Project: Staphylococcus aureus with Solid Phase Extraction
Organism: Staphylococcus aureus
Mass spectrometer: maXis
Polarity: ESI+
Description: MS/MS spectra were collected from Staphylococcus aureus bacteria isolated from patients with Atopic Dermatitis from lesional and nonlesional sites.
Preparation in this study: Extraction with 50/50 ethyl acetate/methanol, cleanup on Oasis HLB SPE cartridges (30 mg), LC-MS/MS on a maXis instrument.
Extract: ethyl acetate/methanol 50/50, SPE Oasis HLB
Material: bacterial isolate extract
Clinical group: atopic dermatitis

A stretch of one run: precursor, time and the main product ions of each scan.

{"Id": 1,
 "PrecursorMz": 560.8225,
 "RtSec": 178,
 "ions": [[147.0744, 35], [226.1187, 18], [248.1228, 47], [249.1293, 14], [294.1874, 14], [340.1574, 20], [453.2407, 33], [538.3340, 19], [555.3113, 100], [556.3090, 22]]}

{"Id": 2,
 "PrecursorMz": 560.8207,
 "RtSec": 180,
 "ions": [[147.0753, 47], [183.1454, 26], [248.1229, 78], [249.1239, 41], [263.1345, 19], [339.1975, 26], [453.2450, 28], [454.2415, 22], [555.3109, 100], [556.3104, 24]]}

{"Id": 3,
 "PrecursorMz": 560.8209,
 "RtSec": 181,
 "ions": [[147.0772, 14], [248.1157, 14], [263.1378, 50], [264.1447, 7], [323.1286, 8], [341.1749, 8], [360.1934, 100], [361.1834, 11], [555.3113, 31], [558.3265, 13]]}

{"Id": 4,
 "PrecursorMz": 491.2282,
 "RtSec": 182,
 "ions": [[84.0464, 15], [104.0548, 16], [211.1433, 14], [217.1347, 29], [229.1033, 14], [229.1583, 38], [230.1522, 16], [245.1229, 24], [376.1602, 50], [491.2350, 100]]}

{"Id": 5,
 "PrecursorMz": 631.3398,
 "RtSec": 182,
 "ions": [[175.0913, 24], [183.1515, 61], [211.1441, 28], [214.0805, 23], [330.1703, 24], [330.1996, 50], [369.1121, 22], [372.2159, 24], [385.1646, 24], [631.3466, 100]]}

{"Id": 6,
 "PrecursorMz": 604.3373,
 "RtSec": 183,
 "ions": [[173.1272, 12], [226.1170, 22], [248.1221, 32], [340.1581, 14], [425.2529, 7], [453.2392, 8], [540.2722, 7], [555.3096, 100], [556.3155, 41], [557.3176, 7]]}

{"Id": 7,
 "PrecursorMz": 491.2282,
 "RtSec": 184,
 "ions": [[181.0923, 11], [197.1085, 13], [229.1237, 18], [229.1496, 86], [230.1605, 15], [254.1259, 15], [313.0624, 13], [328.1507, 14], [376.1676, 23], [491.2265, 100]]}

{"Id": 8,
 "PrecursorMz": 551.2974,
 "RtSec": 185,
 "ions": [[102.9363, 20], [120.0817, 18], [147.0527, 18], [173.1225, 32], [200.1456, 64], [306.0750, 20], [326.1534, 18], [326.2054, 100], [433.9287, 20], [540.2980, 18]]}

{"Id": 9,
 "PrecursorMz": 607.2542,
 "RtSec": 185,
 "ions": [[147.0765, 27], [226.1241, 12], [230.1181, 12], [248.1219, 39], [340.1595, 31], [453.2570, 13], [555.3125, 100], [556.3141, 45], [557.3197, 10], [607.2544, 79]]}

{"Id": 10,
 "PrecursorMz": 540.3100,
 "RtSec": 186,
 "ions": [[173.1279, 19], [200.1449, 18], [211.1426, 30], [215.1399, 91], [252.1289, 19], [324.1956, 17], [364.1750, 15], [418.2274, 16], [427.2568, 100], [453.2458, 28]]}

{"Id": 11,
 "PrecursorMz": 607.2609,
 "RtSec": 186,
 "ions": [[170.0441, 18], [173.1270, 18], [211.1353, 15], [226.1145, 15], [248.1189, 16], [340.1617, 26], [341.1624, 14], [555.3092, 100], [556.3199, 39], [557.3101, 21]]}

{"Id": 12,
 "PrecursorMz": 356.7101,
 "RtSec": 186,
 "ions": [[166.0978, 24], [183.1118, 31], [223.1188, 28], [229.1129, 42], [229.1551, 100], [230.1588, 58], [240.1387, 48], [306.9365, 24], [315.1755, 23], [337.1928, 37]]}

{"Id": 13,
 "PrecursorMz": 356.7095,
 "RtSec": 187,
 "ions": [[116.0811, 5], [141.0906, 6], [217.1313, 6], [223.1228, 9], [229.1532, 100], [230.1516, 15], [240.1479, 16], [291.0790, 5], [294.1543, 5], [354.2282, 6]]}

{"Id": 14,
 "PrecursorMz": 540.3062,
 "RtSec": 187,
 "ions": [[200.1316, 40], [212.1018, 24], [215.1367, 100], [226.1128, 29], [228.1290, 36], [340.1553, 54], [427.2605, 69], [428.2684, 26], [454.9350, 28], [507.5058, 24]]}

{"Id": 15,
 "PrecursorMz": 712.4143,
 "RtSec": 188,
 "ions": [[172.0707, 6], [180.0773, 6], [229.1522, 12], [249.1361, 6], [314.1586, 7], [320.1665, 6], [428.2218, 6], [439.2432, 8], [440.2571, 6], [712.4064, 100]]}

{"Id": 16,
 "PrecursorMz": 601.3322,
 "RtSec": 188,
 "ions": [[164.0805, 21], [165.0674, 21], [183.1438, 32], [211.1473, 27], [277.1589, 35], [300.1884, 56], [301.1889, 19], [555.3088, 43], [556.3181, 18], [601.3326, 100]]}

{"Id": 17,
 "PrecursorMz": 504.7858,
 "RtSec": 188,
 "ions": [[183.1424, 17], [204.1354, 23], [215.1372, 27], [226.1216, 45], [230.1109, 100], [273.1227, 19], [320.1259, 20], [329.1761, 17], [503.2188, 24], [503.2699, 37]]}

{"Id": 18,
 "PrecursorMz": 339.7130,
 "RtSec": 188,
 "ions": [[116.0612, 28], [147.0850, 20], [169.1283, 41], [211.1751, 100], [227.1000, 57], [239.1729, 86], [244.1274, 63], [245.1284, 23], [336.2287, 45], [339.7079, 22]]}

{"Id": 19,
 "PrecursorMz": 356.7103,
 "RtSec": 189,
 "ions": [[141.0980, 8], [183.1219, 18], [183.1462, 8], [195.1229, 9], [197.0981, 10], [212.1427, 10], [229.1527, 100], [230.1584, 13], [240.1416, 37], [300.1638, 8]]}

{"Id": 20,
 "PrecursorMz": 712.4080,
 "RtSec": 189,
 "ions": [[217.1272, 11], [245.1307, 8], [251.1245, 9], [266.1204, 7], [397.1996, 8], [428.1927, 8], [495.2390, 8], [599.3219, 9], [663.9884, 9], [712.4116, 100]]}

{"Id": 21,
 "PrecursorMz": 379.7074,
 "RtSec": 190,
 "ions": [[118.0850, 74], [169.0930, 35], [171.1105, 100], [183.1123, 45], [217.1322, 37], [227.0746, 43], [227.1007, 43], [229.1185, 42], [268.1596, 42], [344.1705, 51]]}

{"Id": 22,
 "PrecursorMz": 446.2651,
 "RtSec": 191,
 "ions": [[144.1232, 17], [155.1217, 20], [226.1155, 20], [229.1526, 96], [277.1508, 17], [323.1212, 15], [326.2035, 100], [328.2192, 15], [340.1513, 44], [426.0414, 17]]}

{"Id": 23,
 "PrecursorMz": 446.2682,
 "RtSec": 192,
 "ions": [[86.0940, 9], [191.1526, 11], [226.1189, 23], [229.1546, 57], [239.0852, 9], [310.6805, 10], [326.1682, 10], [326.2057, 100], [327.2082, 11], [340.1522, 11]]}

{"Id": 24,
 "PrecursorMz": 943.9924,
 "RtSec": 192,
 "ions": [[199.1287, 8], [211.1446, 7], [229.1562, 12], [306.0947, 8], [308.1617, 8], [430.2808, 7], [552.2772, 14], [625.7056, 8], [940.5359, 7], [944.0004, 100]]}

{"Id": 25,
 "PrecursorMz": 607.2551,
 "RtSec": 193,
 "ions": [[86.1035, 4], [166.0567, 5], [304.1101, 4], [315.1404, 4], [326.2065, 4], [403.1548, 5], [417.1744, 11], [433.7224, 5], [604.3455, 5], [607.2561, 100]]}

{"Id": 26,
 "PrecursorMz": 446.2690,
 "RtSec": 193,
 "ions": [[110.0670, 28], [183.1469, 36], [229.1544, 46], [230.1361, 29], [291.1223, 29], [325.0777, 36], [326.2023, 100], [340.1581, 63], [378.0954, 34], [425.2446, 46]]}

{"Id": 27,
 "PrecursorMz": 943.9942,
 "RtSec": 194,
 "ions": [[171.1153, 15], [229.1532, 10], [340.1553, 11], [351.2005, 9], [449.2355, 10], [565.9853, 16], [601.3289, 10], [619.3563, 11], [678.1442, 14], [943.9919, 100]]}

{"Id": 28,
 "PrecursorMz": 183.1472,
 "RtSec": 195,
 "ions": [[97.9696, 73], [112.9916, 38], [123.0756, 38], [123.1184, 58], [141.9566, 69], [156.1385, 100], [157.1392, 32], [159.9632, 42], [177.9726, 32]]}

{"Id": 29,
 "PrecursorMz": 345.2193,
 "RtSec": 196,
 "ions": [[110.0695, 22], [178.1314, 9], [183.1503, 5], [223.1550, 18], [224.1587, 4], [229.1540, 100], [230.1571, 12], [251.1491, 44], [252.1525, 8], [330.1883, 4]]}

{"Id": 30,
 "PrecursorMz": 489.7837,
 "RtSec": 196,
 "ions": [[173.1275, 27], [174.1289, 6], [201.1213, 17], [226.1195, 13], [229.1525, 34], [326.1394, 6], [326.2039, 100], [327.2076, 22], [340.1658, 25], [453.2437, 22]]}

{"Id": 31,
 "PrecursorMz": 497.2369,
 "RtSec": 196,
 "ions": [[116.0424, 13], [116.0683, 100], [118.0793, 11], [211.1400, 18], [227.0864, 13], [230.0826, 26], [233.1259, 13], [261.1237, 13], [376.1856, 18], [377.2043, 14]]}

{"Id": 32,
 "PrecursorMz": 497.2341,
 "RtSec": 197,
 "ions": [[116.0695, 100], [172.0953, 29], [180.0390, 22], [182.0446, 23], [198.1332, 27], [211.1485, 21], [233.1261, 30], [376.1853, 31], [441.7711, 23], [459.1882, 21]]}

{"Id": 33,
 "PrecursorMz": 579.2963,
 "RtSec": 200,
 "ions": [[207.1077, 6], [212.1009, 8], [229.1528, 100], [230.1557, 12], [231.1611, 8], [309.1411, 8], [343.1966, 8], [440.2533, 16], [441.2621, 6], [570.7927, 6]]}

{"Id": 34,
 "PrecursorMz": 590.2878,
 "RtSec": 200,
 "ions": [[157.0967, 31], [229.1529, 100], [235.1412, 23], [401.1717, 25], [440.1806, 22], [440.2341, 25], [440.2701, 23], [462.2333, 41], [490.2317, 35], [590.2949, 39]]}

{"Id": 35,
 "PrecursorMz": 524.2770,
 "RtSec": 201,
 "ions": [[110.0629, 21], [171.1469, 100], [172.1500, 32], [199.1402, 78], [245.0911, 28], [245.1227, 22], [245.9447, 22], [362.1558, 23], [365.1685, 26], [376.6906, 22]]}

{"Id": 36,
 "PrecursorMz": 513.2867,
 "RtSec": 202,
 "ions": [[167.1155, 13], [171.1494, 19], [199.1030, 10], [199.1444, 14], [217.1324, 12], [245.1110, 100], [246.1165, 11], [342.1750, 16], [427.2665, 10], [472.2885, 14]]}

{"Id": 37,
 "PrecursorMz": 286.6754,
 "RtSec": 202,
 "ions": [[120.0781, 100], [132.1020, 76], [167.1134, 17], [169.1391, 33], [195.1106, 55], [197.1226, 30], [198.1364, 17], [212.1441, 17], [217.1290, 19], [245.1234, 18]]}

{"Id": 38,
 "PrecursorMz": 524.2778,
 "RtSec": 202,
 "ions": [[120.0786, 73], [171.1561, 93], [199.1353, 87], [229.1486, 80], [237.0983, 93], [250.0884, 100], [317.9292, 90], [324.1612, 81], [358.2162, 87], [374.1814, 77]]}

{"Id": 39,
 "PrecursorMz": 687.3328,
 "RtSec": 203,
 "ions": [[167.0849, 14], [213.1075, 12], [217.0789, 11], [229.1530, 100], [230.1551, 15], [288.1176, 21], [440.2476, 62], [441.2516, 18], [472.1994, 15], [619.2731, 16]]}

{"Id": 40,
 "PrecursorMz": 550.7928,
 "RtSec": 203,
 "ions": [[183.1488, 13], [213.0783, 12], [217.1291, 16], [230.1121, 100], [231.1181, 13], [235.1438, 12], [236.1435, 9], [263.1386, 17], [337.2182, 24], [365.2138, 10]]}

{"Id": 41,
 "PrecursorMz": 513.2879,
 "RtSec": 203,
 "ions": [[133.0265, 28], [171.1479, 26], [199.1007, 26], [199.1427, 34], [203.0591, 26], [216.1331, 30], [229.1458, 36], [245.1122, 100], [284.1222, 28], [400.2552, 30]]}

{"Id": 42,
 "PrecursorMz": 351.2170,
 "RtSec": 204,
 "ions": [[116.0727, 30], [229.1515, 55], [234.1412, 21], [235.1560, 32], [263.1418, 100], [265.0982, 21], [287.1705, 32], [319.1500, 17], [336.6537, 24], [342.2373, 16]]}

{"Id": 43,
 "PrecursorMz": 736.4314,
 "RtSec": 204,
 "ions": [[197.1266, 6], [200.1385, 8], [213.1224, 100], [214.1269, 19], [228.1342, 5], [230.1108, 6], [245.1245, 5], [308.1889, 6], [312.1841, 7], [444.2380, 7]]}

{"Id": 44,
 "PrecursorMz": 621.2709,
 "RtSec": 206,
 "ions": [[247.9341, 19], [287.9548, 10], [290.9318, 17], [331.9507, 11], [393.9657, 11], [413.9815, 14], [475.9821, 14], [540.0009, 21], [558.0078, 17], [621.2685, 100]]}

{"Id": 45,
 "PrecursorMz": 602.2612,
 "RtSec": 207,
 "ions": [[116.0690, 42], [213.1184, 60], [217.1332, 49], [257.0941, 52], [340.1296, 47], [360.1906, 94], [459.1833, 27], [460.2144, 26], [487.1906, 78], [602.2641, 100]]}

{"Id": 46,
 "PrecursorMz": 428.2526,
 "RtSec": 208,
 "ions": [[127.0623, 22], [187.0815, 26], [197.1279, 29], [199.1055, 62], [212.0623, 28], [263.1420, 100], [297.1887, 28], [360.1913, 57], [361.1926, 27], [397.2408, 54]]}

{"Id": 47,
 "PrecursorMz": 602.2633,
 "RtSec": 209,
 "ions": [[115.0813, 31], [116.0714, 92], [120.0742, 30], [217.0967, 28], [217.1169, 32], [360.1913, 91], [445.2291, 28], [459.2000, 46], [487.2080, 100], [602.2673, 58]]}

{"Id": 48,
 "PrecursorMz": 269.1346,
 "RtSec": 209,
 "ions": [[97.0996, 19], [183.1120, 19], [204.9827, 21], [224.1361, 24], [228.2171, 18], [247.0830, 24], [269.1353, 100]]}

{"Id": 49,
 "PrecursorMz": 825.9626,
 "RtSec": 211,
 "ions": [[183.1476, 20], [211.1459, 21], [229.1456, 28], [263.8854, 21], [292.1044, 20], [355.1070, 21], [693.9390, 29], [798.9089, 20], [823.4503, 38], [825.9664, 100]]}

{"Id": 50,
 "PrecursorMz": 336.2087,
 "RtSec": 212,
 "ions": [[86.0959, 33], [120.0786, 78], [132.1003, 100], [171.1477, 53], [195.1105, 30], [199.1409, 60], [200.1453, 26], [217.1336, 27], [296.1947, 23], [314.1834, 23]]}

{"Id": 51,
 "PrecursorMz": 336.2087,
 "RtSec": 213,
 "ions": [[86.0955, 52], [120.0801, 100], [132.1009, 100], [167.1163, 15], [171.1475, 58], [195.1122, 20], [199.1423, 57], [217.1324, 19], [296.1945, 17], [314.1821, 15]]}

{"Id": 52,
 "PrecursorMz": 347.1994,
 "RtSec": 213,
 "ions": [[132.1022, 5], [171.1472, 100], [172.1516, 4], [188.0655, 4], [199.1424, 37], [221.1242, 4], [235.1055, 4], [245.1271, 4], [285.1244, 5], [334.1667, 6]]}

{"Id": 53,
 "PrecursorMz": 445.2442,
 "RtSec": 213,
 "ions": [[217.1339, 44], [229.1525, 36], [230.1530, 25], [235.1424, 91], [236.1455, 48], [245.1302, 38], [263.1340, 36], [286.1792, 70], [383.2267, 100], [399.2037, 51]]}

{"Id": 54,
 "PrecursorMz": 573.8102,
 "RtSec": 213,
 "ions": [[171.1454, 41], [199.1433, 100], [217.1286, 20], [266.1211, 19], [267.0893, 21], [344.1799, 46], [462.2449, 22], [474.7455, 44], [475.2449, 68], [480.2550, 23]]}

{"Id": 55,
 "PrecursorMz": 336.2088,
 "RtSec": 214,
 "ions": [[86.0949, 29], [120.0800, 73], [132.1005, 100], [133.1041, 9], [171.1478, 54], [195.1126, 20], [199.1427, 36], [279.1675, 14], [296.1932, 17], [314.1876, 10]]}

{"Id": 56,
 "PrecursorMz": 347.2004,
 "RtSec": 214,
 "ions": [[110.0721, 8], [145.0632, 10], [171.1160, 8], [171.1465, 100], [172.1194, 8], [172.1364, 9], [189.0680, 10], [199.1413, 34], [235.1020, 10], [289.0926, 12]]}

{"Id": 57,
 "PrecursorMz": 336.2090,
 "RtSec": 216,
 "ions": [[86.0951, 33], [120.0803, 95], [132.1033, 79], [167.1080, 33], [171.1462, 100], [199.1461, 66], [217.1362, 27], [245.1264, 25], [279.1665, 21], [296.1966, 26]]}

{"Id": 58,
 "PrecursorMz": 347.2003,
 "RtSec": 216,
 "ions": [[118.0968, 16], [135.0844, 20], [150.0576, 21], [171.1455, 100], [172.1568, 21], [188.0674, 22], [199.1411, 48], [245.1264, 26], [279.1666, 22], [334.1787, 25]]}

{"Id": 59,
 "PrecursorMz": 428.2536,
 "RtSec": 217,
 "ions": [[116.0664, 10], [120.0759, 10], [188.1466, 23], [249.0627, 8], [262.0137, 8], [285.1922, 20], [291.1125, 8], [299.1458, 8], [331.2041, 12], [428.2550, 100]]}

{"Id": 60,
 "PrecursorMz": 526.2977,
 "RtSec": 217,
 "ions": [[171.0868, 15], [215.1311, 30], [227.1505, 16], [284.1699, 24], [395.2310, 36], [427.2385, 12], [443.1532, 11], [509.2830, 14], [523.2498, 11], [526.2993, 100]]}
